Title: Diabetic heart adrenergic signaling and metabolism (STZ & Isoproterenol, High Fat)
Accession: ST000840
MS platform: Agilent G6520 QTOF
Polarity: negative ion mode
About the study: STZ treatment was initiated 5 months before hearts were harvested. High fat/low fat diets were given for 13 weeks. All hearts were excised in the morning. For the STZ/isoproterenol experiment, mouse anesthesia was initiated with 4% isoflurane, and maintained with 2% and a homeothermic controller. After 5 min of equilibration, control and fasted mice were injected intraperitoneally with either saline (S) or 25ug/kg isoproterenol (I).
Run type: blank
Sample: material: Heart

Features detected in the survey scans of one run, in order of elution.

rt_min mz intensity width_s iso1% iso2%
10.59 844.539 4.8e3 77 - -
10.59 846.537 2.7e3 95 - -
10.59 518.587 1.4e3 28 - -
10.59 762.424 1.4e3 20 - -
10.61 902.493 1.7e3 60 55 75
10.61 578.542 1.6e3 33 - -
10.63 539.230 2.9e3 10 - -
10.63 508.606 2.8e3 59 - -
10.63 910.425 1.9e3 47 - -
10.64 269.967 2.7e3 70 - -
10.66 796.511 4.9e3 58 - -
10.66 845.543 2.6e3 104 - -
10.66 821.540 2.5e3 60 - -
10.68 448.651 4.8e3 55 - -
10.68 271.969 1.6e3 11 - -
10.69 330.740 6.0e3 59 - -
10.69 970.377 2.0e3 15 - -
10.69 332.737 1.7e3 48 - -
10.69 568.559 1.6e3 38 - -
10.71 768.420 1.5e3 10 - -
10.71 847.538 1.4e3 58 - -
10.73 576.545 1.6e3 43 - -
10.73 613.336 1.4e3 9 - -
10.74 820.537 4.8e3 53 - -
10.74 168.069 4.8e3 12 - -
10.74 822.533 2.2e3 42 54 -
10.74 595.299 2.0e3 16 - -
10.76 666.335 2.7e3 17 45 -
10.76 298.976 2.2e3 12 - -
10.78 368.978 2.5e3 17 - -
10.78 288.973 1.9e3 81 - -
10.79 541.245 3.4e3 11 - -
10.84 250.823 4.3e3 6 - -
10.84 550.617 3.5e3 4 - -
10.84 490.664 3.2e3 4 - -
10.84 248.826 3.0e3 6 - -
10.84 492.661 3.0e3 4 - -
10.84 548.620 2.9e3 4 - -
10.84 218.090 2.3e3 9 - -
10.84 432.707 2.2e3 5 - -
